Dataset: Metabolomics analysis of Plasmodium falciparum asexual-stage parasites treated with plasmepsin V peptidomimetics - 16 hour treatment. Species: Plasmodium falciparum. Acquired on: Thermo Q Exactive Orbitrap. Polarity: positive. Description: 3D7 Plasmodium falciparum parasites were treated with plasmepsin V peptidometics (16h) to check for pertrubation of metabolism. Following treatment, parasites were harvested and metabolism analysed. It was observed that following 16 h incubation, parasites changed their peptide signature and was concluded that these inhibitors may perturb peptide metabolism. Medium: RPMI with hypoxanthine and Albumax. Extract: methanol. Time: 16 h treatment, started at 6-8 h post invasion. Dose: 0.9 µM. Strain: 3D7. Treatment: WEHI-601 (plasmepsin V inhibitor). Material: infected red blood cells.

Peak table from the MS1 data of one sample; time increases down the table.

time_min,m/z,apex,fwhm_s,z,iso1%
12.24,215.094,9.8e4,49,-,-
12.24,186.124,5.6e4,16,-,-
12.24,199.060,5.6e4,14,-,-
12.24,212.015,5.6e4,14,-,-
12.24,453.237,4.9e4,10,-,-
12.25,246.090,8.0e4,8,-,-
12.25,452.359,7.2e4,10,-,-
12.25,189.073,6.1e4,9,-,-
12.25,177.091,5.4e4,12,-,-
12.28,300.098,1.1e5,15,-,-
12.28,413.790,1.0e5,14,-,-
12.28,256.059,8.6e4,85,-,-
12.28,299.974,4.8e4,12,-,-
12.30,223.019,9.4e4,23,-,-
12.32,231.134,4.1e5,11,-,-
12.32,117.068,2.3e5,15,-,-
12.32,245.186,1.5e5,24,-,-
12.32,340.225,9.8e4,36,-,-
12.32,279.120,7.7e4,10,-,-
12.32,112.087,7.0e4,6,-,-
12.32,147.113,5.9e4,6,-,-
12.33,160.034,1.3e5,14,-,-
12.33,281.113,1.1e5,17,-,-
12.35,116.062,3.9e5,14,-,-
12.35,116.077,3.6e5,16,-,-
12.35,116.037,1.7e5,13,-,-
12.35,342.238,1.5e5,14,-,-
12.35,340.216,1.4e5,192,-,-
12.35,200.027,1.3e5,14,-,-
12.35,302.565,1.1e5,11,-,-
12.35,265.998,9.0e4,13,-,-
12.35,154.026,8.1e4,4,-,-
12.35,190.107,6.0e4,14,-,-
12.36,116.102,2.0e5,12,-,-
12.36,229.181,1.2e5,13,-,-
12.36,328.161,9.9e4,19,-,-
12.36,338.162,6.4e4,16,-,-
12.36,462.850,5.2e4,12,-,-
12.36,407.165,5.2e4,14,-,-
12.36,305.991,5.1e4,8,-,-
12.40,222.112,8.6e4,5,-,-
12.40,813.681,6.1e4,9,-,-
12.40,326.280,5.5e4,6,-,-
12.41,314.084,3.2e5,22,-,-
12.41,116.087,1.6e5,9,-,-
12.41,374.856,7.0e4,10,-,-
12.41,158.092,6.9e4,14,-,-
12.41,285.241,6.0e4,11,-,-
12.43,143.081,3.2e5,16,-,-
12.43,296.051,5.5e4,16,-,-
12.45,116.056,1.7e5,5,-,-
12.45,336.066,6.6e4,18,-,-
12.45,308.885,5.6e4,8,-,-
12.45,177.054,4.1e4,7,-,-
12.45,340.041,3.9e4,14,-,-
12.45,226.180,3.8e4,17,-,-
12.46,268.893,1.5e5,21,-,-
12.46,212.122,5.8e4,7,-,-
12.46,380.875,5.7e4,10,-,-
12.48,212.061,7.7e4,13,-,-
12.48,340.190,6.7e4,11,-,-
12.48,238.071,5.1e4,11,-,-
12.49,202.921,1.6e5,19,-,-
12.49,218.113,1.4e5,15,-,-
12.49,238.092,1.3e5,15,-,-
12.49,315.088,5.6e4,7,-,-
12.49,151.032,5.3e4,11,-,-
12.49,201.087,4.4e4,10,-,-
12.51,151.096,7.7e4,9,-,-
12.51,256.081,6.5e4,15,-,-
12.51,302.899,5.8e4,6,-,-
12.51,440.829,4.8e4,7,-,-
12.53,162.929,1.5e5,25,-,-
12.53,212.033,6.2e4,16,-,-
12.53,277.730,5.2e4,10,-,-
12.53,88.075,4.8e4,15,-,-
12.54,334.865,5.9e4,6,-,-
12.56,251.164,9.4e4,6,-,-
12.56,130.966,8.2e4,7,-,-
12.56,351.750,6.8e4,7,-,-
12.58,343.306,1.2e5,22,-,-
12.58,340.339,6.7e4,12,-,-
12.58,234.144,4.7e4,8,-,-
12.58,167.107,4.4e4,8,-,-
12.59,346.086,7.3e4,12,-,-
12.61,162.101,2.5e5,15,-,-
12.61,212.135,9.3e4,18,-,-
12.61,428.177,7.2e4,9,-,-
12.61,162.077,7.0e4,12,-,-
12.62,277.082,1.8e5,14,-,-
12.62,85.028,6.8e4,3,-,-
12.62,239.127,5.2e4,17,-,-
12.64,288.101,1.8e5,13,-,-
12.64,235.080,1.1e5,25,-,-
12.64,366.070,6.7e4,13,-,-
12.64,235.128,6.0e4,18,-,-
12.64,158.154,6.0e4,9,-,-
12.66,162.061,1.2e5,12,-,-
12.66,323.109,1.1e5,6,-,-
12.66,162.169,1.1e5,10,-,-
12.66,175.119,6.4e4,8,-,-
12.66,388.052,6.4e4,6,-,-
12.67,701.491,1.0e5,16,1,63
12.67,332.008,9.4e4,18,-,-
12.67,299.064,7.6e4,12,-,-
12.69,394.009,7.5e4,11,-,-
12.69,182.097,7.1e4,6,-,-
12.69,130.050,6.6e4,16,-,-
12.69,244.129,6.2e4,8,-,-
12.69,212.176,5.1e4,9,-,-
12.71,163.110,1.6e5,14,-,-
12.71,248.112,1.3e5,15,-,-
12.71,260.020,9.7e4,19,-,-
12.71,212.123,9.7e4,16,-,-
12.71,153.076,8.6e4,8,-,-
12.71,227.138,7.2e4,6,-,-
12.71,147.115,4.8e4,22,-,-
12.71,679.570,4.5e4,9,-,-
12.71,574.094,4.1e4,17,-,-
12.71,496.085,3.6e4,11,-,-
12.72,248.027,3.3e5,19,-,-
12.72,175.057,2.2e5,15,-,-
12.72,474.103,1.8e5,14,-,-
12.72,212.129,1.3e5,10,-,-
12.72,212.067,1.0e5,17,-,-
12.72,349.766,9.9e4,30,-,-
12.72,386.139,8.7e4,5,-,-
12.72,340.328,8.4e4,6,-,-
12.72,347.974,7.6e4,11,-,-
12.72,215.128,6.9e4,7,-,-
12.72,285.241,6.8e4,7,-,-
12.72,393.311,3.9e4,8,-,-
12.74,162.139,2.1e5,16,-,-
12.74,212.061,1.2e5,6,-,-
12.74,236.112,1.1e5,12,-,-
12.74,182.054,8.7e4,5,-,-
12.74,451.082,7.1e4,7,-,-
12.74,445.067,6.6e4,12,-,-
12.74,513.123,5.7e4,6,-,-
12.74,182.113,5.0e4,8,-,-
12.75,192.086,2.1e5,15,-,-
12.75,123.044,1.5e5,15,-,-
12.75,437.131,1.1e5,14,-,-
12.75,191.102,9.6e4,14,-,-
12.75,173.092,9.2e4,13,-,-
12.75,364.158,7.6e4,6,-,-
12.75,407.116,6.6e4,12,-,-
12.75,201.123,5.8e4,12,-,-
12.75,236.072,5.7e4,18,-,-
12.77,393.168,2.5e5,13,-,-
12.77,257.066,7.2e4,9,-,-
12.77,356.091,5.2e4,16,-,-
12.80,278.116,2.9e5,16,-,-
12.80,147.044,1.7e5,16,-,-
12.80,429.100,1.4e5,14,1,27
12.80,272.233,4.9e4,6,-,-
12.82,119.049,1.1e5,16,-,-
12.82,632.154,7.3e4,6,-,-
12.82,193.095,4.6e4,11,-,-
12.83,363.154,3.7e5,12,-,-
12.83,282.002,9.9e4,18,-,-
12.83,257.152,9.5e4,55,-,-
12.83,227.048,6.9e4,15,-,-
12.83,261.054,6.0e4,11,-,-
12.83,217.068,5.7e4,7,-,-
12.83,423.083,5.6e4,10,-,-
12.83,513.083,4.9e4,17,-,-
12.85,210.097,1.3e5,10,-,-
12.85,184.086,1.0e5,15,-,-
12.85,251.164,8.3e4,4,-,-
12.85,347.974,7.4e4,8,-,-
12.85,182.068,6.9e4,11,-,-
12.85,370.091,6.8e4,11,-,-
12.85,362.144,6.2e4,10,-,-
12.85,160.097,5.7e4,6,-,-
12.85,88.076,5.5e4,7,-,-
12.85,193.070,5.3e4,6,-,-
12.85,312.217,5.2e4,9,-,-
12.85,212.013,5.1e4,24,-,-
12.85,394.171,4.4e4,9,-,-
12.87,264.000,5.7e4,9,-,-
12.87,242.019,5.5e4,17,-,-
12.88,318.129,1.2e5,15,-,-
12.88,225.034,6.2e4,22,-,-
12.88,145.097,3.7e4,25,-,-
12.88,445.164,3.6e4,10,-,-
12.90,222.035,7.1e4,15,-,-
12.90,433.167,6.2e4,8,-,-
12.90,148.043,4.6e4,6,-,-
12.90,212.174,4.1e4,9,-,-
12.92,260.149,1.7e5,17,-,-
12.92,117.054,1.5e5,27,-,-
12.92,222.112,6.5e4,17,-,-
12.92,199.169,5.7e4,20,-,-
12.92,241.154,5.2e4,5,-,-
12.92,164.063,4.5e4,7,-,-
12.92,146.081,4.2e4,6,-,-
12.92,215.052,3.7e4,15,-,-
12.93,385.129,4.3e5,17,1,20
12.93,178.107,7.5e4,13,-,-
